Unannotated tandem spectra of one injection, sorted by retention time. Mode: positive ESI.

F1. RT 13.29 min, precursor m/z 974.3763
peak_mz: [139.0722, 219.7874, 224.1585, 283.0713, 287.2828, 367.8050, 541.3762, 588.1970, 752.2109, 870.1266]
i: [999, 102, 102, 112, 112, 104, 114, 104, 117, 108]

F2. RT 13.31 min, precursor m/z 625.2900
peak_mz: [107.0491, 135.0802, 136.0837, 229.0799, 230.0834, 420.2228, 514.2247]
i: [36, 999, 261, 469, 234, 44, 60]

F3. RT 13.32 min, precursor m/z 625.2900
peak_mz: [135.0168, 136.0009, 229.0390, 230.0209, 419.2329, 420.2294, 513.2735, 514.2540, 607.4214]
i: [103, 33, 81, 36, 95, 187, 445, 999, 31]

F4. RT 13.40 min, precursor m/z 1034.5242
peak_mz: [999.5263]
i: [999]

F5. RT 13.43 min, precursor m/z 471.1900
peak_mz: [199.0309, 200.0407, 235.0522, 236.0530, 237.0570, 383.1031, 384.1054, 385.1039, 402.0969, 403.1044]
i: [43, 46, 164, 176, 67, 235, 999, 694, 105, 78]

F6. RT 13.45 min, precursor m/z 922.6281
peak_mz: [133.0857, 227.2003]
i: [119, 999]

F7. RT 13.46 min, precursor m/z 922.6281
peak_mz: [227.1342, 359.2202, 679.4323, 905.6213]
i: [364, 49, 31, 999]

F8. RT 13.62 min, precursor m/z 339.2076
peak_mz: [239.0775, 277.1399, 279.1324, 283.1213, 295.1608, 303.2172, 321.2123]
i: [147, 72, 49, 999, 188, 77, 212]

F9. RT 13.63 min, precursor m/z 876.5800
peak_mz: [99.0441, 111.0437, 133.0859, 227.2004, 228.2037, 229.2068]
i: [40, 44, 108, 999, 591, 181]

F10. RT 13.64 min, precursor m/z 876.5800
peak_mz: [227.1237, 228.1187, 858.6038, 859.5789]
i: [136, 102, 42, 999]

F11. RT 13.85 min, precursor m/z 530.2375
peak_mz: [183.0889, 201.0768, 271.1228, 272.1332, 313.2358, 314.2257, 399.2021, 400.2223, 512.5425, 513.2790]
i: [67, 130, 311, 79, 596, 173, 334, 135, 303, 999]

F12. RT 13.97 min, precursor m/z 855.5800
peak_mz: [291.2100, 793.6265, 794.6184, 795.5955, 837.6519, 838.5982, 839.3005]
i: [37, 40, 171, 472, 999, 759, 34]

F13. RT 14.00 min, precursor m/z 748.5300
peak_mz: [90.0632, 133.0856, 134.0891, 184.0729, 227.2003, 228.2036, 229.2065]
i: [30, 147, 52, 152, 999, 738, 269]

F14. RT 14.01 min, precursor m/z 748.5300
peak_mz: [227.1345, 228.1396, 229.1286, 364.2253, 730.5479, 731.5150, 732.1925]
i: [209, 147, 54, 48, 189, 999, 33]

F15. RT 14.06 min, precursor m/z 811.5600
peak_mz: [291.1899, 750.5788, 751.5441, 793.5921, 794.5422, 795.3077]
i: [39, 71, 340, 903, 999, 33]

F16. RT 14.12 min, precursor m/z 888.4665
peak_mz: [419.2373, 493.2415, 569.2717, 703.3766, 737.3657, 777.4119, 871.4403]
i: [96, 999, 82, 435, 228, 725, 164]

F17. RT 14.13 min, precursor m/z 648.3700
peak_mz: [135.0315, 421.2911, 445.8047, 535.3807, 536.3323, 537.3167, 537.9759, 545.8116, 631.3755, 636.8521]
i: [59, 89, 77, 61, 311, 999, 58, 77, 133, 101]

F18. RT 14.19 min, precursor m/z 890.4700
peak_mz: [493.2249, 494.2501, 495.2448, 704.4053, 705.3783, 739.4022, 778.4311, 779.4366, 872.6265, 873.5822]
i: [343, 809, 638, 171, 520, 319, 242, 999, 167, 316]

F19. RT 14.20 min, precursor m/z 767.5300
peak_mz: [291.2111, 706.5547, 707.5231, 749.6235, 750.5309, 751.1791]
i: [30, 37, 138, 654, 999, 46]

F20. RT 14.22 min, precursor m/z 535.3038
peak_mz: [177.0886, 191.0529, 209.0857, 325.1730, 327.1766, 459.2635, 475.2699, 493.2816, 517.4005, 518.3549]
i: [83, 171, 148, 99, 999, 88, 84, 264, 400, 115]

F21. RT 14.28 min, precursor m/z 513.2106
peak_mz: [192.9903, 341.0382, 427.1211, 427.8030, 495.3786, 496.3935, 504.1105]
i: [46, 127, 999, 42, 166, 62, 50]

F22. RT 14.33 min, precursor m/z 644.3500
peak_mz: [133.0645, 135.0802, 136.0836, 147.0798, 173.0963, 191.1065, 192.1098, 193.1120, 326.1831, 644.3505]
i: [96, 900, 404, 88, 120, 999, 619, 167, 82, 113]

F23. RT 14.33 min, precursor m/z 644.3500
peak_mz: [191.0458, 325.1534, 326.1659, 327.1631, 420.2174, 459.2821, 475.2864, 476.2680, 477.2523, 627.3774]
i: [259, 221, 293, 275, 269, 224, 296, 999, 851, 361]

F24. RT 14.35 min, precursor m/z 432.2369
peak_mz: [317.2336, 345.2260, 361.2498, 362.2734, 376.1515, 386.2582, 414.2789, 415.2305]
i: [47, 65, 150, 51, 45, 58, 152, 999]

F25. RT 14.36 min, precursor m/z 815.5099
peak_mz: [184.0732, 815.5109]
i: [17, 999]

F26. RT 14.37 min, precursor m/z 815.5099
peak_mz: [184.0732, 630.5885, 755.4659, 797.5336, 798.5394]
i: [68, 202, 72, 999, 355]

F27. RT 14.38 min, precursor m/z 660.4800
peak_mz: [133.0857, 134.0889, 149.0230, 193.0495, 217.0853, 227.2003, 228.2036, 229.2064, 341.0647, 359.0769]
i: [139, 43, 179, 120, 43, 999, 760, 293, 47, 38]

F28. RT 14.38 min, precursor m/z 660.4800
peak_mz: [193.0488, 227.1713, 228.1744, 229.1810, 235.0638, 427.1391, 575.1902, 617.4734, 642.5093, 643.5000]
i: [62, 265, 225, 61, 46, 64, 304, 170, 877, 999]

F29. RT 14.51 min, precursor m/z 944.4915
peak_mz: [475.3469, 476.2970, 493.2631, 494.3460, 742.4114, 760.4204, 777.5325, 778.4662, 910.4872, 928.6141]
i: [172, 185, 861, 999, 431, 646, 144, 677, 586, 501]

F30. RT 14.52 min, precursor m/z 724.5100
peak_mz: [364.2599, 663.5402, 664.4966, 706.6547, 707.5181, 708.2154]
i: [41, 33, 128, 176, 999, 41]

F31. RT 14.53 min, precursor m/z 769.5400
peak_mz: [628.5782, 751.5849, 752.5317, 753.2104]
i: [65, 506, 999, 44]

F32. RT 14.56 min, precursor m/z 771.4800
peak_mz: [184.0730, 185.0770, 771.4849]
i: [60, 5, 999]

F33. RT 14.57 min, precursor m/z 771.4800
peak_mz: [184.0003, 539.3669, 551.2708, 630.5901, 633.3835, 711.4678, 753.5480, 754.4946]
i: [386, 89, 92, 184, 150, 115, 999, 462]

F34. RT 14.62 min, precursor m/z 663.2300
peak_mz: [149.0232, 150.0265, 193.0495, 194.0527, 199.0752, 200.0786, 217.0858, 218.0891, 402.1263, 663.2341]
i: [999, 388, 679, 338, 226, 145, 242, 166, 142, 142]

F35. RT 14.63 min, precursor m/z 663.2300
peak_mz: [193.0027, 193.9864, 235.0533, 341.0557, 342.0434, 428.1488, 429.1465, 575.1963, 576.1971, 577.1719]
i: [181, 90, 110, 85, 103, 142, 102, 146, 812, 999]

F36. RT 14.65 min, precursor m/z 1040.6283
peak_mz: [329.1663, 477.2643, 919.5728, 1023.6310]
i: [109, 103, 282, 999]

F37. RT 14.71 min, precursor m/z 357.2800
peak_mz: [107.8646, 121.0643, 166.0944, 227.1256, 228.1306, 243.1747, 285.0110, 286.0093, 287.0063, 339.2310]
i: [167, 168, 190, 181, 186, 910, 433, 258, 999, 186]

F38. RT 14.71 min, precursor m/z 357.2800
peak_mz: [227.0996, 228.1104, 243.1754, 339.3482, 340.2433]
i: [620, 830, 80, 199, 999]

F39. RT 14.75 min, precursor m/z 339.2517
peak_mz: [95.0854, 109.1012, 123.1169, 233.1501, 269.1270, 283.1682, 295.2047, 303.2287, 311.1989, 321.2786]
i: [50, 85, 46, 105, 999, 56, 59, 352, 45, 116]

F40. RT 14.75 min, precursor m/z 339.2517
peak_mz: [151.0764, 227.0156, 265.1736, 269.0767, 275.3065, 283.1027, 293.1747, 303.2083, 321.2307, 322.2090]
i: [70, 110, 51, 589, 45, 185, 68, 279, 999, 45]

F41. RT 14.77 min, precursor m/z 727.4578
peak_mz: [726.4382, 727.1214, 727.1902, 727.4588, 727.6624, 727.7167, 727.7762, 727.8364]
i: [104, 5, 7, 999, 5, 6, 6, 6]

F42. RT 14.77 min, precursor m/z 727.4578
peak_mz: [364.2840, 365.2842, 667.4246, 709.5137, 710.5039]
i: [176, 185, 184, 999, 866]

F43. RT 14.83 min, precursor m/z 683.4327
peak_mz: [682.4054, 683.2090, 683.4329, 683.6397]
i: [25, 104, 999, 5]

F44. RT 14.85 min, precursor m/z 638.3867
peak_mz: [184.0331, 227.2025, 255.2329, 577.5551, 602.4182, 603.4761, 619.5803, 620.5004, 621.4326, 629.3387]
i: [42, 41, 46, 35, 37, 32, 67, 999, 459, 42]

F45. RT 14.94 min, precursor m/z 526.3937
peak_mz: [227.2216, 341.3336, 508.4792, 509.4132]
i: [180, 37, 185, 999]

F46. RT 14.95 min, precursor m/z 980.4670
peak_mz: [227.0470, 493.3377, 511.2326, 737.4167, 777.4903, 795.3631, 869.4586, 945.6542, 962.5320, 963.5054]
i: [174, 999, 518, 67, 946, 827, 56, 97, 106, 306]

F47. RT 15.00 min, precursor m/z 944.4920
peak_mz: [493.3162, 569.3549, 643.3590, 741.5073, 759.5240, 777.4571, 815.5721, 909.5005, 927.4934, 928.1647]
i: [63, 36, 36, 37, 67, 109, 42, 135, 999, 41]

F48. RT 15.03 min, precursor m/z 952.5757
peak_mz: [329.1324, 477.2667, 831.5190, 935.5712, 936.2305]
i: [61, 71, 287, 999, 34]

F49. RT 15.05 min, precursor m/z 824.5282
peak_mz: [235.0739, 247.1591, 279.0993, 291.2022, 335.2330, 681.4223, 763.5909, 764.5809, 806.5883, 807.5726]
i: [166, 48, 67, 198, 105, 47, 107, 374, 85, 999]

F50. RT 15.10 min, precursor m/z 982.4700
peak_mz: [493.2511, 494.3379, 495.3658, 513.2411, 777.5118, 779.5184, 796.4866, 797.3793, 896.3563, 965.5490]
i: [999, 337, 313, 446, 634, 369, 253, 962, 488, 153]

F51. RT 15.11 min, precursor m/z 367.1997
peak_mz: [233.1507, 261.1457, 269.1272, 297.1223, 303.2291, 315.1328, 331.2236, 339.2053, 367.2001]
i: [33, 265, 66, 829, 45, 63, 790, 50, 999]

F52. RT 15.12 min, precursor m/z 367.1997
peak_mz: [297.1044, 311.1549, 331.2316, 339.2078, 348.2922, 349.2755, 350.2704]
i: [933, 47, 999, 62, 77, 198, 45]

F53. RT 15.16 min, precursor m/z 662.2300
peak_mz: [149.0232, 150.0265, 193.0494, 199.0751, 217.0858, 235.0963, 341.0650, 359.0757, 401.1226, 427.1381]
i: [999, 106, 519, 203, 209, 104, 77, 146, 217, 77]

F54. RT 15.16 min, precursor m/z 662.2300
peak_mz: [148.9540, 192.9973, 199.0346, 235.0600, 341.0471, 383.1126, 427.1259, 428.1521, 575.1681, 576.1738]
i: [101, 143, 76, 86, 129, 114, 210, 71, 999, 482]

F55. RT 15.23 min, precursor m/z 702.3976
peak_mz: [191.0457, 327.1696, 364.2342, 475.2506, 493.2499, 535.3205, 643.3517, 667.3843, 684.6906, 685.4343]
i: [97, 162, 90, 365, 156, 977, 274, 203, 72, 999]

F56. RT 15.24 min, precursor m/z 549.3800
peak_mz: [506.2593, 514.3708, 531.5816, 532.3763, 540.8604]
i: [146, 316, 67, 999, 98]

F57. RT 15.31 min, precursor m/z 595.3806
peak_mz: [184.0876, 255.2326, 352.3010, 454.3844, 535.0608, 539.3019, 565.3702, 577.5208, 578.3804, 586.5596]
i: [310, 107, 128, 53, 135, 57, 74, 433, 999, 263]

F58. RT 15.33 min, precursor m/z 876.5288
peak_mz: [201.0387, 313.1982, 401.2036, 513.3593, 529.2592, 601.3592, 713.4728, 729.3785, 841.5311, 859.5413]
i: [134, 433, 564, 823, 112, 651, 999, 168, 523, 269]

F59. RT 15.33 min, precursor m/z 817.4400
peak_mz: [107.0490, 135.0802, 136.0836, 137.0868, 184.0733, 326.1827, 419.2193, 420.2249, 421.2277, 422.2301]
i: [45, 999, 504, 94, 92, 46, 57, 133, 148, 73]

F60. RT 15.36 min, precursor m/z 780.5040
peak_mz: [235.0744, 247.1558, 279.0843, 291.1909, 305.2051, 323.1194, 335.2166, 637.4396, 720.5415, 763.5245]
i: [165, 46, 66, 195, 33, 36, 101, 48, 98, 999]

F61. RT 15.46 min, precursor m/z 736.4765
peak_mz: [235.0587, 247.1408, 279.0983, 291.1882, 335.2020, 593.3245, 676.4940, 718.6295, 719.5139]
i: [109, 32, 44, 151, 78, 40, 131, 34, 999]

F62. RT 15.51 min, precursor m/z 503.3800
peak_mz: [361.2998, 362.2838, 485.4044, 486.3531, 487.0287]
i: [74, 430, 445, 999, 38]

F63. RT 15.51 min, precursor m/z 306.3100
peak_mz: [91.0543, 92.0575, 93.0609, 212.2371, 213.2404, 214.2439, 306.3063]
i: [259, 179, 24, 148, 360, 131, 999]

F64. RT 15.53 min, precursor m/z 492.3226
peak_mz: [328.3436, 363.2833, 421.3532, 422.3280, 436.2480, 474.5250, 475.3112, 476.1756, 483.7296, 484.3834]
i: [40, 36, 92, 69, 52, 149, 999, 39, 144, 39]

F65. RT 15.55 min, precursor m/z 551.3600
peak_mz: [255.1672, 327.2458, 491.0688, 495.2563, 505.4734, 515.3842, 516.3393, 533.4083, 534.3773, 542.5805]
i: [128, 60, 40, 453, 43, 52, 267, 246, 999, 485]

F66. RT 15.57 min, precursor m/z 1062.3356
peak_mz: [149.0230, 193.0493, 199.0751, 217.0858, 235.0962, 341.0645, 359.0752, 385.0909, 401.1216, 427.1373]
i: [784, 999, 183, 169, 157, 227, 273, 428, 139, 329]

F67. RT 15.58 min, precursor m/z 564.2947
peak_mz: [119.0853, 129.0539, 132.9958, 133.0637, 214.1586, 328.2405, 419.7106, 423.1925, 473.0338, 516.2005]
i: [999, 60, 54, 113, 54, 55, 57, 65, 51, 58]

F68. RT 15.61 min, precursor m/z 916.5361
peak_mz: [107.0258, 121.0646, 133.0856, 147.0804, 151.0153, 151.0531, 165.0906, 195.0416, 247.2052, 291.2314]
i: [47, 63, 36, 67, 999, 39, 47, 47, 232, 204]

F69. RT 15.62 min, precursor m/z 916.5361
peak_mz: [195.0006, 239.0295, 247.2038, 283.0485, 291.1976, 327.0708, 335.2398, 371.1212, 773.4318, 899.5008]
i: [48, 85, 104, 359, 349, 120, 156, 49, 70, 999]

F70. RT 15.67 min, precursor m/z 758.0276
peak_mz: [184.0251, 339.9764, 503.2651, 651.4131, 722.4562, 723.4807, 739.5384, 740.5959, 741.4145, 746.3568]
i: [999, 900, 58, 61, 59, 56, 187, 366, 835, 59]

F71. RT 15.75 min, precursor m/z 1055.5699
peak_mz: [361.2249, 413.2594, 502.2533, 554.2585]
i: [295, 541, 647, 999]

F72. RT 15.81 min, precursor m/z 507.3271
peak_mz: [489.3752, 490.3408, 498.1206]
i: [331, 999, 55]

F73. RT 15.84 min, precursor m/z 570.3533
peak_mz: [184.0346, 511.2607, 552.3682, 553.4134, 561.7275]
i: [973, 155, 999, 264, 82]

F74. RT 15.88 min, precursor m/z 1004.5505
peak_mz: [251.0744, 493.3178, 494.3412, 535.2991, 536.3015, 777.4386, 778.4402, 819.4927, 820.4984, 988.6093]
i: [80, 269, 244, 212, 211, 309, 999, 155, 766, 404]

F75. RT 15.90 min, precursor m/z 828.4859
peak_mz: [194.9936, 239.0058, 247.1519, 283.0506, 291.1918, 317.2247, 327.0666, 335.2187, 685.3413, 811.3707]
i: [96, 107, 146, 517, 577, 93, 196, 309, 179, 999]

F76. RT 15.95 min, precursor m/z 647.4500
peak_mz: [235.0725, 247.1741, 279.1045, 291.2088, 335.2490, 505.2802, 587.4384, 629.5235, 630.4500, 631.4500]
i: [202, 56, 86, 301, 161, 194, 709, 75, 999, 999]

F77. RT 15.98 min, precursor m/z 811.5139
peak_mz: [296.1993, 340.2206, 440.3325, 471.3463, 484.4045, 528.4257, 572.4618, 660.5223, 720.5438, 793.5591]
i: [335, 260, 282, 250, 531, 390, 443, 999, 511, 257]

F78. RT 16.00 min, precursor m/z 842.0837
peak_mz: [339.9705, 468.0521, 486.0410, 731.4103, 825.0577]
i: [321, 999, 46, 48, 432]

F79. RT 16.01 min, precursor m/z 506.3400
peak_mz: [255.1852, 265.1607, 296.1977, 311.1353, 488.4852, 489.3440, 497.8660]
i: [111, 40, 37, 51, 78, 999, 540]

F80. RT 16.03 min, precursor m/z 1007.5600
peak_mz: [337.2604, 478.2587, 530.3615, 779.4801, 780.5206, 821.5767, 822.5027, 990.0018, 990.7039, 1007.5688]
i: [398, 390, 718, 448, 496, 278, 399, 368, 250, 999]

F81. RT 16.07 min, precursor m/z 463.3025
peak_mz: [140.9539, 196.9679, 407.3193, 417.2901, 427.2785, 445.2572, 446.2387, 454.2459, 454.8937, 463.3094]
i: [12, 217, 50, 13, 16, 116, 55, 15, 33, 999]

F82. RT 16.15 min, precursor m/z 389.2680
peak_mz: [103.0222, 131.0414, 157.0675, 171.1730, 203.1536, 269.2113, 287.2072, 351.2131, 353.2209, 371.2547]
i: [327, 93, 138, 80, 450, 999, 83, 104, 130, 92]

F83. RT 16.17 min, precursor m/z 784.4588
peak_mz: [194.9957, 239.0030, 247.1737, 283.0404, 291.2043, 317.2137, 327.0667, 335.2169, 641.3467, 767.4890]
i: [140, 151, 221, 769, 898, 108, 258, 472, 294, 999]

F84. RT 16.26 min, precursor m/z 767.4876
peak_mz: [296.1935, 340.2237, 440.3330, 471.3398, 484.3704, 528.4089, 616.4568, 633.4200, 676.5187, 750.5363]
i: [465, 306, 480, 386, 448, 540, 999, 256, 561, 305]

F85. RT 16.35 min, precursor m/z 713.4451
peak_mz: [183.0550, 201.0529, 255.1187, 313.2272, 401.2039, 455.2654, 513.3449, 529.2805, 601.3423, 641.3958]
i: [75, 125, 225, 999, 270, 275, 707, 54, 286, 71]

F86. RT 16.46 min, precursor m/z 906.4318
peak_mz: [226.9865, 255.1678, 299.2543, 387.2830, 419.1929, 511.2249, 703.3904, 795.3798, 888.7802, 889.6329]
i: [68, 510, 32, 62, 49, 209, 775, 401, 42, 999]

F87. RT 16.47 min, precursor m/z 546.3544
peak_mz: [184.0761, 528.4538, 529.4302]
i: [298, 274, 999]

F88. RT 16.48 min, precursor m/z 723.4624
peak_mz: [296.1752, 340.2134, 427.3268, 440.3380, 471.3395, 484.3684, 515.3353, 572.4348, 632.4864, 706.5110]
i: [494, 385, 265, 424, 363, 512, 340, 999, 459, 456]

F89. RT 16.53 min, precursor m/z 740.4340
peak_mz: [150.9478, 194.9889, 238.9906, 247.1346, 283.0245, 291.1658, 327.0779, 335.2411, 597.2604, 723.4250]
i: [128, 139, 158, 188, 638, 796, 264, 430, 398, 999]

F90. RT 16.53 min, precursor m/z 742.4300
peak_mz: [152.9350, 196.9482, 247.2198, 285.0200, 291.1845, 292.1797, 329.0603, 335.2111, 599.3470, 725.4467]
i: [158, 97, 159, 486, 669, 92, 155, 346, 359, 999]

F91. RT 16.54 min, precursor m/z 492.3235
peak_mz: [335.1073, 421.3358, 422.3037, 435.2239, 436.2400, 474.3859, 475.3277, 483.9108]
i: [32, 58, 51, 49, 234, 122, 999, 361]

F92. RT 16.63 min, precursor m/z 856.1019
peak_mz: [339.9701, 436.0247, 482.0462, 500.0537, 838.3807, 839.1354]
i: [288, 60, 999, 96, 151, 322]

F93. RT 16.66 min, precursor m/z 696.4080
peak_mz: [150.9374, 194.9545, 238.9870, 247.1504, 283.0406, 291.1789, 327.0592, 335.1985, 553.2231, 679.3995]
i: [337, 136, 125, 151, 605, 763, 222, 381, 622, 999]

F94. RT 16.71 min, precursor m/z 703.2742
peak_mz: [148.9734, 199.0737, 235.0924, 383.1246, 433.1956, 469.2079, 531.1412, 617.2379, 618.0300, 685.3568]
i: [37, 64, 239, 235, 44, 191, 68, 999, 38, 43]

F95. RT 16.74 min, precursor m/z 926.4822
peak_mz: [325.1099, 475.2630, 493.2572, 569.2840, 600.2680, 741.4072, 759.4250, 873.4584, 891.4644, 909.4931]
i: [147, 341, 175, 159, 239, 516, 999, 206, 856, 850]

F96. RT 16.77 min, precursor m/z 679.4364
peak_mz: [296.1698, 340.2058, 384.2537, 427.3227, 440.3241, 471.3035, 515.3193, 528.3959, 588.4490, 662.4225]
i: [564, 351, 235, 323, 561, 407, 344, 999, 405, 662]

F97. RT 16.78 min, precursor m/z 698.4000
peak_mz: [109.0227, 121.0647, 133.0855, 147.0800, 151.0152, 152.0183, 153.0124, 165.0908, 247.2049, 291.2312]
i: [43, 206, 48, 94, 228, 61, 999, 103, 324, 185]

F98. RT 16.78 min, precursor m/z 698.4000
peak_mz: [152.9485, 241.0837, 247.1268, 285.0280, 291.1660, 317.1972, 329.0773, 335.2160, 555.2199, 681.3819]
i: [280, 97, 102, 430, 564, 70, 178, 333, 497, 999]

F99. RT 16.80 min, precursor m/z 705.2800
peak_mz: [149.0231, 150.0264, 199.0751, 217.0855, 235.0962, 236.0994, 401.1223, 402.1257, 403.1284, 705.2812]
i: [999, 374, 245, 229, 320, 226, 230, 339, 310, 212]

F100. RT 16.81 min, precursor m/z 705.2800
peak_mz: [235.0331, 236.0459, 383.0721, 384.0848, 385.0950, 470.1860, 471.1624, 617.2526, 618.2283, 619.2243]
i: [173, 123, 97, 147, 99, 122, 118, 64, 382, 999]

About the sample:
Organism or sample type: Homo sapiens
Instrument: LTQ Orbitrap Velos
Study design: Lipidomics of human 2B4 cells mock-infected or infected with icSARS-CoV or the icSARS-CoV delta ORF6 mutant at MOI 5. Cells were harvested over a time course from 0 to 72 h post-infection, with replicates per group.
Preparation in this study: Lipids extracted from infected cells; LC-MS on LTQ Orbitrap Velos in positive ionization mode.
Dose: MOI 5
Method: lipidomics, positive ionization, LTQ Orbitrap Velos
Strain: 2B4
Material: cells
Treatment: icSARS-CoV infection
Time: 48 h post-infection
Dataset: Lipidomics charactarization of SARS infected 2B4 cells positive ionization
